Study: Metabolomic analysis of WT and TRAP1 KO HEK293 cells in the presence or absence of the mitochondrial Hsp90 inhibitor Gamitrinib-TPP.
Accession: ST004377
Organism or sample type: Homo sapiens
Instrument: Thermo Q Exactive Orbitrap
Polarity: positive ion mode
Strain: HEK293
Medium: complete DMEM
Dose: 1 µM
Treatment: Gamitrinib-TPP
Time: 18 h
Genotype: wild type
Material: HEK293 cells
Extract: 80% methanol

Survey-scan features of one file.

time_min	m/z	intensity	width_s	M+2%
9.03	202.056	5.3e4	57	-
9.03	367.046	3.1e4	18	-
9.03	288.030	2.7e4	32	-
9.03	286.996	2.5e4	17	-
9.03	321.913	2.1e4	13	-
9.03	364.016	2.1e4	36	-
9.03	270.965	2.0e4	17	-
9.03	160.902	1.9e4	13	-
9.05	146.019	1.9e5	406	-
9.05	182.048	1.3e5	18	-
9.05	285.043	8.0e4	19	-
9.05	207.081	7.4e4	34	-
9.05	226.073	5.2e4	90	-
9.05	189.123	4.3e4	17	-
9.05	274.015	3.8e4	20	-
9.05	158.012	3.7e4	55	-
9.05	207.028	3.4e4	52	-
9.05	179.994	3.4e4	57	-
9.05	180.978	3.1e4	55	-
9.05	268.010	2.7e4	15	-
9.05	334.036	2.6e4	13	-
9.05	304.008	2.6e4	41	-
9.05	160.108	2.1e4	23	-
9.05	173.078	1.8e4	18	-
9.05	361.042	1.8e4	5	-
9.05	192.087	1.7e4	9	-
9.05	297.989	1.7e4	14	-
9.05	186.112	1.6e4	81	-
9.07	224.088	1.0e5	177	-
9.07	320.065	5.1e4	16	-
9.07	232.017	4.8e4	16	-
9.07	274.027	4.3e4	19	-
9.07	242.053	3.8e4	54	-
9.07	323.040	2.8e4	23	-
9.07	249.983	2.8e4	19	-
9.07	126.022	2.5e4	108	-
9.07	408.049	1.8e4	16	-
9.07	84.057	1.7e4	39	-
9.09	263.061	1.3e5	22	-
9.09	182.071	5.3e4	19	-
9.09	230.051	3.5e4	15	-
9.09	176.139	3.1e4	23	-
9.09	277.002	2.7e4	19	-
9.09	350.093	2.5e4	10	-
9.09	131.118	2.4e4	157	-
9.09	164.128	2.3e4	49	-
9.09	226.085	1.7e4	36	-
9.12	199.039	1.7e5	31	-
9.12	227.069	8.0e4	93	-
9.12	207.998	7.6e4	16	-
9.12	279.038	4.3e4	22	-
9.12	263.031	2.8e4	13	-
9.12	201.072	2.3e4	44	-
9.12	154.086	2.3e4	135	-
9.12	165.043	1.9e4	13	-
9.12	239.019	1.9e4	31	-
9.12	166.048	1.9e4	70	-
9.12	400.091	1.9e4	13	-
9.14	280.139	2.4e5	14	-
9.14	184.094	2.0e5	14	-
9.14	198.209	7.3e4	27	-
9.14	373.085	5.9e4	11	-
9.14	129.139	5.8e4	58	-
9.14	233.051	5.7e4	18	-
9.14	361.059	5.1e4	11	-
9.14	116.107	4.5e4	85	-
9.14	339.065	3.3e4	10	-
9.14	159.168	3.0e4	82	-
9.14	455.088	3.0e4	6	-
9.14	324.103	3.0e4	15	-
9.14	287.055	2.4e4	16	-
9.14	466.036	2.3e4	19	-
9.14	188.070	2.2e4	14	-
9.14	302.081	2.2e4	15	-
9.14	301.021	2.1e4	19	-
9.14	257.124	2.1e4	8	-
9.14	175.119	2.0e4	14	-
9.14	587.169	1.9e4	10	-
9.14	265.059	1.9e4	15	-
9.14	307.062	1.8e4	19	-
9.16	200.023	1.5e5	127	-
9.16	302.121	9.9e4	13	-
9.16	163.110	8.6e4	15	-
9.16	203.053	7.8e4	14	-
9.16	395.080	7.8e4	13	-
9.16	155.118	5.9e4	24	-
9.16	384.113	5.2e4	14	-
9.16	227.064	4.4e4	11	-
9.16	351.104	3.0e4	13	-
9.16	576.141	2.8e4	10	-
9.16	304.087	2.6e4	16	-
9.16	310.176	2.4e4	18	-
9.16	488.099	2.3e4	6	-
9.16	193.143	2.2e4	55	-
9.16	211.144	1.9e4	16	-
9.16	154.061	1.8e4	38	-
9.16	76.076	1.8e4	72	-
9.16	164.143	1.6e4	75	-
9.18	162.119	2.1e5	16	-
9.18	124.024	1.5e5	170	-
9.18	162.107	1.4e5	10	-
9.18	250.051	1.0e5	14	-
9.18	302.031	6.3e4	22	-
9.18	258.108	5.1e4	11	-
9.18	162.101	4.4e4	16	-
9.18	184.062	4.0e4	41	-
9.18	164.070	4.0e4	18	-
9.18	367.081	3.9e4	10	-
9.18	389.063	3.3e4	13	-
9.18	566.197	2.9e4	9	-
9.18	98.975	2.8e4	54	-
9.18	430.104	2.6e4	13	-
9.18	118.065	2.6e4	15	-
9.18	466.117	2.5e4	18	-
9.18	304.175	2.4e4	52	-
9.18	394.009	2.0e4	19	-
9.18	346.074	1.9e4	13	-
9.18	532.177	1.8e4	8	-
9.18	598.135	1.7e4	5	-
9.18	394.301	1.7e4	10	-
9.20	147.044	2.4e5	14	-
9.20	305.098	1.7e5	18	15
9.20	327.080	1.5e5	18	-
9.20	223.108	1.2e5	13	-
9.20	184.045	1.0e5	91	-
9.20	223.058	9.3e4	171	-
9.20	119.049	7.8e4	13	-
9.20	185.021	5.2e4	129	-
9.20	267.071	4.5e4	13	-
9.20	445.145	4.4e4	14	-
9.20	264.071	3.9e4	16	-
9.20	407.106	3.5e4	14	-
9.20	145.105	3.4e4	17	-
9.20	218.034	3.3e4	36	-
9.20	137.060	3.0e4	15	-
9.20	142.035	3.0e4	56	-
9.20	401.102	2.9e4	13	-
9.20	280.090	2.5e4	9	-
9.20	324.013	2.4e4	18	-
9.20	588.179	2.3e4	8	-
9.20	205.082	2.3e4	13	-
9.20	571.112	2.2e4	10	-
9.20	231.143	1.9e4	70	-
9.20	107.049	1.8e4	16	-
9.20	225.135	1.8e4	81	-
9.20	153.102	1.7e4	71	-
9.20	173.165	1.6e4	77	-
9.22	280.049	7.6e4	14	-
9.22	183.078	6.8e4	15	-
9.22	228.098	5.1e4	10	-
9.22	489.110	4.7e4	13	-
9.22	384.033	4.5e4	20	-
9.22	423.083	4.3e4	13	-
9.22	367.149	4.3e4	11	-
9.22	321.076	4.0e4	16	-
9.22	332.009	3.6e4	20	-
9.22	261.144	3.1e4	19	-
9.22	505.086	3.0e4	13	-
9.22	329.077	2.5e4	16	-
9.22	482.094	2.3e4	11	-
9.22	324.092	2.3e4	14	-
9.22	610.161	2.3e4	9	-
9.22	89.107	2.2e4	79	-
9.22	208.081	2.1e4	28	-
9.22	204.063	2.0e4	6	-
9.22	127.112	1.8e4	53	-
9.24	368.056	1.1e5	20	12
9.24	242.019	1.1e5	18	-
9.24	429.101	1.1e5	14	-
9.24	182.074	9.1e4	14	-
9.24	286.053	8.5e4	20	-
9.24	311.022	4.2e4	19	-
9.24	284.003	3.9e4	20	-
9.24	406.071	2.8e4	12	-
9.24	264.001	2.8e4	18	-
9.24	168.099	2.3e4	16	-
9.24	141.102	2.1e4	73	-
9.24	384.088	2.1e4	8	-
9.24	148.039	2.1e4	26	-
9.24	133.982	1.8e4	39	-
9.24	513.083	1.8e4	11	-
9.24	154.123	1.8e4	75	-
9.26	173.092	1.5e5	12	-
9.26	308.048	1.3e5	22	-
9.26	343.058	6.6e4	20	-
9.26	450.059	3.6e4	23	-
9.26	328.082	3.3e4	20	-
9.26	324.022	2.3e4	20	-
9.26	384.076	2.1e4	8	-
9.28	248.027	8.4e4	22	-
9.28	134.060	2.3e4	36	-
9.30	282.068	1.7e4	15	-
9.33	156.102	6.5e4	21	-
9.33	345.026	1.8e4	8	-
9.35	157.061	1.5e5	14	-
9.35	203.015	7.9e4	17	-
9.35	220.971	2.1e4	44	-
9.37	177.087	2.8e4	14	-
9.37	331.004	1.8e4	33	-
9.39	249.001	4.0e4	34	-
